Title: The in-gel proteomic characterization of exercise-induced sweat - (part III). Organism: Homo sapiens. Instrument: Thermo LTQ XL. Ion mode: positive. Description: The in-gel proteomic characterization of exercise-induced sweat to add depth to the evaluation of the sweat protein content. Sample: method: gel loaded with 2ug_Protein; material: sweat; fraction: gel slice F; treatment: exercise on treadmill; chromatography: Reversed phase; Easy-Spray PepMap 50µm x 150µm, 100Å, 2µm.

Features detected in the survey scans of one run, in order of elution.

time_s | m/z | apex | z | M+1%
721 | 688.910 | 4.7e3 | - | -
721 | 530.858 | 3.9e3 | - | -
721 | 463.927 | 3.8e3 | - | -
721 | 484.881 | 2.9e3 | - | -
729 | 816.836 | 4.3e4 | 1 | 18
729 | 657.900 | 2.6e4 | - | -
729 | 576.886 | 2.5e4 | - | -
729 | 684.837 | 2.2e4 | - | -
729 | 828.830 | 2.1e4 | - | -
729 | 558.874 | 1.8e4 | - | -
729 | 614.840 | 1.7e4 | - | -
729 | 722.849 | 1.6e4 | - | -
729 | 970.821 | 1.6e4 | - | -
729 | 932.825 | 1.3e4 | - | -
729 | 410.913 | 1.2e4 | - | -
729 | 834.848 | 1.2e4 | - | -
729 | 563.914 | 1.1e4 | - | -
729 | 1002.758 | 9.7e3 | - | -
729 | 714.834 | 9.2e3 | - | -
729 | 986.788 | 8.2e3 | - | -
729 | 820.808 | 7.9e3 | - | -
729 | 485.937 | 7.8e3 | - | -
729 | 947.855 | 7.5e3 | - | -
729 | 843.881 | 7.4e3 | - | -
729 | 827.844 | 7.2e3 | - | -
729 | 691.811 | 7.2e3 | - | -
729 | 774.833 | 6.7e3 | - | -
729 | 848.837 | 6.1e3 | - | -
729 | 618.855 | 5.7e3 | - | -
729 | 690.956 | 5.3e3 | - | -
729 | 950.849 | 5.1e3 | - | -
729 | 656.842 | 3.1e3 | - | -
736 | 586.874 | 4.5e4 | 1 | 10
736 | 662.856 | 3.5e4 | 1 | 15
736 | 428.917 | 2.7e4 | - | -
736 | 540.870 | 2.0e4 | - | -
736 | 676.846 | 1.9e4 | - | -
736 | 578.881 | 1.8e4 | - | -
736 | 674.850 | 1.8e4 | - | -
736 | 960.783 | 1.6e4 | - | -
736 | 1100.780 | 1.3e4 | - | -
736 | 678.822 | 1.3e4 | - | -
736 | 836.843 | 1.3e4 | - | -
736 | 460.917 | 1.3e4 | - | -
736 | 955.826 | 1.2e4 | - | -
736 | 1082.771 | 1.1e4 | - | -
736 | 524.899 | 1.1e4 | - | -
736 | 1004.756 | 1.0e4 | - | -
736 | 732.846 | 9.8e3 | - | -
736 | 850.804 | 8.4e3 | - | -
736 | 972.816 | 8.4e3 | - | -
736 | 963.818 | 7.6e3 | - | -
736 | 466.869 | 7.6e3 | - | -
736 | 894.812 | 7.3e3 | - | -
736 | 574.845 | 7.2e3 | - | -
736 | 582.909 | 7.2e3 | - | -
736 | 856.821 | 6.9e3 | - | -
736 | 616.879 | 6.6e3 | - | -
736 | 964.804 | 6.3e3 | - | -
736 | 1081.837 | 5.8e3 | - | -
736 | 595.908 | 5.4e3 | - | -
736 | 853.871 | 5.3e3 | - | -
736 | 609.875 | 5.0e3 | - | -
736 | 626.863 | 4.9e3 | - | -
736 | 919.810 | 4.7e3 | - | -
736 | 604.887 | 3.2e3 | - | -
744 | 946.795 | 2.8e4 | - | -
744 | 716.836 | 2.7e4 | - | -
744 | 638.860 | 2.1e4 | - | -
744 | 870.817 | 2.1e4 | - | -
744 | 794.813 | 1.6e4 | - | -
744 | 444.888 | 1.5e4 | - | -
744 | 1068.799 | 1.4e4 | - | -
744 | 984.781 | 1.2e4 | - | -
744 | 814.789 | 1.0e4 | - | -
744 | 1066.800 | 1.0e4 | - | -
744 | 1063.844 | 1.0e4 | - | -
744 | 1113.783 | 9.2e3 | - | -
744 | 750.815 | 9.2e3 | - | -
744 | 490.891 | 9.0e3 | - | -
744 | 405.952 | 8.7e3 | - | -
744 | 1086.791 | 8.2e3 | - | -
744 | 695.912 | 7.4e3 | - | -
744 | 1096.760 | 7.3e3 | - | -
744 | 797.851 | 7.2e3 | - | -
744 | 934.807 | 6.9e3 | - | -
744 | 942.776 | 6.0e3 | - | -
744 | 546.873 | 5.5e3 | - | -
744 | 762.817 | 4.4e3 | - | -
744 | 851.847 | 4.1e3 | - | -
744 | 872.797 | 4.1e3 | - | -
751 | 734.842 | 5.6e4 | 1 | 18
751 | 571.878 | 2.4e4 | - | -
751 | 568.870 | 1.6e4 | - | -
751 | 846.794 | 1.5e4 | - | -
751 | 588.851 | 1.3e4 | - | -
751 | 482.899 | 1.3e4 | - | -
751 | 841.833 | 1.3e4 | - | -
751 | 866.847 | 1.1e4 | 1 | 52
751 | 691.876 | 9.9e3 | - | -
751 | 422.906 | 9.3e3 | - | -
751 | 700.867 | 9.1e3 | - | -
751 | 964.901 | 8.8e3 | - | -
751 | 1236.754 | 8.8e3 | - | -
751 | 666.833 | 7.5e3 | - | -
751 | 494.869 | 7.2e3 | - | -
751 | 969.855 | 7.2e3 | - | -
751 | 937.815 | 6.9e3 | - | -
751 | 1124.761 | 6.3e3 | - | -
751 | 518.887 | 6.0e3 | - | -
751 | 977.808 | 6.0e3 | - | -
751 | 721.828 | 5.0e3 | - | -
759 | 554.853 | 3.3e4 | - | -
759 | 852.809 | 2.6e4 | - | -
759 | 556.886 | 2.3e4 | - | -
759 | 706.800 | 2.1e4 | - | -
759 | 594.923 | 1.7e4 | - | -
759 | 436.889 | 1.4e4 | - | -
759 | 425.899 | 1.4e4 | - | -
759 | 868.780 | 1.2e4 | - | -
759 | 795.871 | 1.0e4 | - | -
759 | 602.875 | 9.6e3 | - | -
759 | 691.830 | 9.4e3 | - | -
759 | 1088.789 | 9.1e3 | - | -
759 | 562.852 | 9.0e3 | - | -
759 | 599.840 | 8.8e3 | - | -
759 | 945.880 | 8.2e3 | - | -
759 | 542.865 | 8.2e3 | - | -
759 | 973.838 | 8.1e3 | - | -
759 | 506.894 | 7.1e3 | - | -
759 | 994.764 | 6.9e3 | - | -
759 | 1238.751 | 6.7e3 | - | -
759 | 1006.784 | 6.0e3 | - | -
759 | 1138.737 | 4.9e3 | - | -
759 | 778.841 | 4.8e3 | - | -
766 | 713.872 | 2.3e4 | - | -
766 | 464.888 | 2.1e4 | - | -
766 | 1102.774 | 2.0e4 | - | -
766 | 600.862 | 1.9e4 | - | -
766 | 988.782 | 1.8e4 | - | -
766 | 720.810 | 1.6e4 | - | -
766 | 974.805 | 1.5e4 | - | -
766 | 590.851 | 1.3e4 | - | -
766 | 985.823 | 1.3e4 | - | -
766 | 1114.728 | 1.2e4 | - | -
766 | 694.848 | 1.1e4 | - | -
766 | 1240.744 | 1.0e4 | - | -
766 | 1232.735 | 9.6e3 | - | -
766 | 845.789 | 9.5e3 | - | -
766 | 431.916 | 9.5e3 | - | -
766 | 1080.749 | 9.4e3 | - | -
766 | 850.832 | 8.8e3 | - | -
766 | 857.808 | 8.4e3 | - | -
766 | 1121.796 | 8.3e3 | - | -
766 | 730.897 | 8.1e3 | - | -
766 | 756.822 | 8.0e3 | - | -
766 | 842.815 | 7.1e3 | - | -
766 | 369.121 | 6.9e3 | - | -
766 | 738.818 | 6.7e3 | - | -
766 | 726.828 | 6.5e3 | - | -
766 | 626.844 | 6.5e3 | - | -
766 | 376.885 | 6.5e3 | - | -
766 | 668.828 | 6.3e3 | - | -
766 | 555.836 | 5.9e3 | - | -
766 | 556.918 | 5.4e3 | - | -
766 | 472.888 | 5.1e3 | - | -
766 | 625.846 | 4.8e3 | - | -
766 | 959.948 | 4.5e3 | - | -
766 | 385.889 | 4.1e3 | - | -
774 | 566.887 | 7.8e4 | 1 | 10
774 | 826.802 | 5.9e4 | - | -
774 | 572.864 | 5.0e4 | - | -
774 | 962.778 | 4.4e4 | 1 | 16
774 | 708.838 | 4.4e4 | - | -
774 | 702.862 | 4.3e4 | - | -
774 | 968.794 | 4.1e4 | 1 | 19
774 | 544.893 | 3.2e4 | 1 | 18
774 | 580.863 | 2.3e4 | - | -
774 | 812.822 | 1.8e4 | - | -
774 | 982.771 | 1.6e4 | - | -
774 | 748.786 | 1.6e4 | - | -
774 | 830.824 | 1.6e4 | - | -
774 | 718.832 | 1.5e4 | - | -
774 | 800.826 | 1.4e4 | - | -
774 | 853.781 | 1.4e4 | - | -
774 | 392.908 | 1.3e4 | - | -
774 | 970.879 | 1.2e4 | - | -
774 | 642.870 | 1.2e4 | - | -
774 | 966.799 | 1.1e4 | - | -
774 | 844.813 | 1.1e4 | - | -
774 | 989.755 | 1.0e4 | - | -
774 | 698.827 | 1.0e4 | - | -
774 | 602.844 | 8.6e3 | - | -
774 | 1125.729 | 8.4e3 | - | -
774 | 828.928 | 7.8e3 | - | -
774 | 948.800 | 6.9e3 | - | -
774 | 714.856 | 6.9e3 | - | -
774 | 956.761 | 6.8e3 | - | -
774 | 1058.887 | 6.3e3 | - | -
774 | 701.884 | 6.1e3 | - | -
774 | 976.753 | 5.9e3 | - | -
781 | 454.900 | 3.5e4 | - | -
781 | 582.859 | 1.9e4 | - | -
781 | 1104.769 | 1.8e4 | - | -
781 | 408.918 | 1.5e4 | - | -
781 | 984.771 | 1.5e4 | - | -
781 | 457.895 | 1.4e4 | - | -
781 | 723.824 | 1.4e4 | 1 | 30
781 | 980.789 | 1.2e4 | - | -
781 | 890.778 | 1.1e4 | - | -
781 | 810.826 | 9.0e3 | - | -
781 | 854.811 | 8.7e3 | - | -
781 | 862.766 | 7.3e3 | - | -
781 | 731.855 | 7.0e3 | - | -
781 | 360.914 | 7.0e3 | - | -
781 | 764.760 | 6.8e3 | - | -
781 | 886.761 | 6.1e3 | - | -
781 | 740.813 | 6.0e3 | - | -
781 | 651.863 | 5.9e3 | - | -
781 | 861.811 | 5.3e3 | - | -
781 | 849.846 | 5.2e3 | - | -
781 | 448.863 | 4.6e3 | - | -
788 | 712.818 | 3.4e4 | - | -
788 | 1098.752 | 2.8e4 | 1 | 19
788 | 978.752 | 2.3e4 | - | -
788 | 848.794 | 2.2e4 | - | -
788 | 577.897 | 1.9e4 | - | -
788 | 717.804 | 1.7e4 | - | -
788 | 720.831 | 1.3e4 | - | -
788 | 710.819 | 1.2e4 | - | -
788 | 944.775 | 1.1e4 | - | -
788 | 990.817 | 9.2e3 | - | -
788 | 658.840 | 8.5e3 | - | -
788 | 666.853 | 8.0e3 | - | -
788 | 691.812 | 8.0e3 | - | -
788 | 488.871 | 7.4e3 | - | -
788 | 522.863 | 7.2e3 | - | -
788 | 957.823 | 7.0e3 | - | -
788 | 520.851 | 6.6e3 | - | -
788 | 713.791 | 6.3e3 | - | -
788 | 1150.695 | 6.0e3 | - | -
788 | 469.864 | 5.4e3 | - | -
788 | 624.846 | 5.2e3 | - | -
788 | 603.826 | 4.9e3 | - | -
788 | 729.841 | 4.8e3 | - | -
788 | 772.831 | 4.7e3 | - | -
788 | 536.843 | 4.5e3 | - | -
788 | 386.891 | 3.7e3 | - | -
796 | 441.922 | 6.2e4 | 1 | 8
796 | 690.828 | 5.9e4 | - | -
796 | 550.959 | 1.6e4 | - | -
796 | 884.761 | 1.5e4 | - | -
796 | 975.834 | 1.2e4 | - | -
796 | 1020.735 | 1.1e4 | - | -
796 | 952.815 | 1.0e4 | - | -
796 | 412.909 | 9.4e3 | - | -
796 | 515.890 | 8.6e3 | - | -
796 | 634.802 | 7.5e3 | - | -
796 | 775.804 | 7.1e3 | - | -
796 | 844.893 | 6.7e3 | - | -
796 | 584.835 | 6.5e3 | - | -
796 | 825.825 | 5.9e3 | - | -
796 | 532.855 | 5.3e3 | - | -
796 | 470.904 | 4.8e3 | - | -
796 | 589.890 | 4.7e3 | - | -
803 | 442.906 | 2.8e4 | - | -
803 | 618.829 | 2.5e4 | - | -
803 | 394.903 | 1.7e4 | - | -
803 | 1234.727 | 1.4e4 | - | -
803 | 498.827 | 1.3e4 | - | -
803 | 1092.736 | 1.2e4 | - | -
803 | 352.897 | 1.0e4 | - | -
803 | 859.805 | 8.8e3 | - | -
803 | 530.879 | 8.8e3 | - | -
803 | 781.822 | 8.5e3 | - | -
803 | 557.829 | 7.5e3 | - | -
803 | 548.884 | 7.1e3 | - | -
803 | 696.928 | 6.3e3 | - | -
803 | 573.865 | 6.3e3 | - | -
803 | 448.847 | 5.4e3 | - | -
811 | 555.915 | 4.3e4 | - | -
811 | 440.868 | 2.7e4 | - | -
811 | 842.776 | 2.0e4 | - | -
811 | 754.804 | 1.8e4 | - | -
811 | 814.820 | 1.7e4 | - | -
811 | 838.838 | 1.7e4 | - | -
811 | 724.811 | 1.5e4 | - | -
811 | 612.812 | 1.4e4 | - | -
811 | 509.873 | 1.3e4 | - | -
811 | 689.829 | 1.2e4 | - | -
811 | 494.847 | 1.0e4 | - | -
811 | 620.830 | 8.6e3 | - | -
811 | 825.801 | 5.9e3 | - | -
811 | 611.950 | 5.7e3 | - | -
811 | 977.750 | 5.1e3 | - | -
811 | 496.843 | 4.2e3 | - | -
818 | 576.843 | 4.8e4 | 1 | 11
818 | 587.850 | 1.7e4 | - | -
818 | 588.838 | 1.2e4 | - | -
818 | 428.889 | 1.1e4 | - | -
818 | 827.808 | 1.0e4 | - | -
818 | 595.878 | 1.0e4 | - | -
818 | 439.865 | 9.9e3 | - | -
818 | 614.809 | 8.6e3 | - | -
818 | 883.801 | 8.6e3 | - | -
818 | 442.829 | 7.9e3 | - | -
818 | 379.916 | 7.7e3 | - | -
818 | 900.734 | 7.3e3 | - | -
818 | 578.804 | 7.1e3 | - | -
818 | 408.880 | 7.0e3 | - | -
818 | 750.786 | 6.8e3 | - | -
818 | 425.946 | 6.0e3 | - | -
818 | 1000.779 | 5.7e3 | - | -
818 | 627.822 | 5.6e3 | - | -
818 | 833.883 | 5.4e3 | - | -
818 | 517.842 | 4.8e3 | - | -
818 | 926.771 | 4.4e3 | - | -
825 | 446.886 | 2.2e4 | - | -
825 | 451.871 | 1.2e4 | - | -
825 | 671.824 | 1.2e4 | - | -
825 | 723.802 | 1.1e4 | - | -
825 | 611.852 | 9.6e3 | - | -
825 | 553.853 | 9.5e3 | - | -
825 | 678.840 | 8.8e3 | - | -
825 | 950.799 | 7.0e3 | - | -
825 | 486.876 | 6.5e3 | - | -
825 | 570.878 | 5.4e3 | - | -
825 | 775.765 | 5.2e3 | - | -
825 | 661.820 | 5.1e3 | - | -
833 | 482.854 | 2.5e4 | - | -
833 | 801.780 | 1.7e4 | - | -
833 | 645.848 | 1.2e4 | - | -
833 | 707.856 | 1.1e4 | - | -
833 | 376.898 | 1.1e4 | - | -
833 | 628.784 | 1.0e4 | - | -
833 | 770.775 | 7.4e3 | - | -
833 | 728.790 | 6.6e3 | - | -
833 | 521.866 | 6.5e3 | - | -
833 | 783.776 | 6.0e3 | - | -
833 | 492.886 | 5.8e3 | - | -
833 | 547.841 | 4.5e3 | - | -
833 | 875.743 | 4.2e3 | - | -
840 | 436.967 | 2.4e4 | - | -
840 | 484.850 | 1.3e4 | - | -
840 | 807.799 | 6.9e3 | - | -
840 | 592.886 | 6.7e3 | - | -
840 | 605.839 | 6.3e3 | - | -
840 | 639.830 | 6.2e3 | - | -
840 | 452.900 | 5.3e3 | - | -
840 | 480.859 | 4.1e3 | - | -
840 | 390.925 | 3.9e3 | - | -
840 | 685.873 | 3.8e3 | - | -
840 | 366.930 | 3.6e3 | - | -
840 | 683.814 | 3.3e3 | - | -
848 | 373.899 | 1.2e4 | - | -
848 | 362.852 | 8.2e3 | - | -
848 | 1108.710 | 6.3e3 | - | -
848 | 569.824 | 6.0e3 | - | -
848 | 472.911 | 5.9e3 | - | -
848 | 496.879 | 5.3e3 | - | -
848 | 628.857 | 4.8e3 | - | -
848 | 737.871 | 4.6e3 | - | -
855 | 535.848 | 1.8e4 | - | -
855 | 438.922 | 9.5e3 | - | -
863 | 859.772 | 1.1e4 | 1 | 78
863 | 530.835 | 6.5e3 | - | -
863 | 593.847 | 4.2e3 | - | -
863 | 490.889 | 3.3e3 | - | -
870 | 665.806 | 1.0e4 | - | -
870 | 385.913 | 5.6e3 | - | -
870 | 430.852 | 4.2e3 | - | -
878 | 570.825 | 9.5e3 | - | -
878 | 411.945 | 8.4e3 | - | -
878 | 615.827 | 6.0e3 | - | -
878 | 520.138 | 3.9e3 | - | -
886 | 696.413 | 2.8e4 | 1 | 37
886 | 416.900 | 1.1e4 | - | -
886 | 367.684 | 5.6e3 | - | -
886 | 465.874 | 4.0e3 | - | -
893 | 782.378 | 1.6e4 | - | -
893 | 434.905 | 5.8e3 | - | -
893 | 497.318 | 5.5e3 | - | -
893 | 400.984 | 4.9e3 | - | -
901 | 470.873 | 1.1e4 | - | -
908 | 432.885 | 7.7e3 | - | -
915 | 718.394 | 1.0e4 | - | -
923 | 717.387 | 8.6e3 | - | -
931 | 673.423 | 3.6e4 | 1 | 38
931 | 695.405 | 3.1e4 | - | -
939 | 417.032 | 5.2e3 | - | -
946 | 487.765 | 6.7e3 | - | -
946 | 732.359 | 5.5e3 | - | -
953 | 712.335 | 1.8e4 | - | -
953 | 703.293 | 1.3e4 | - | -
953 | 455.247 | 1.1e4 | - | -
953 | 553.360 | 6.3e3 | - | -
961 | 707.405 | 2.8e4 | - | -
961 | 447.115 | 5.8e3 | - | -
968 | 751.442 | 3.3e4 | - | -
968 | 685.422 | 1.7e4 | - | -
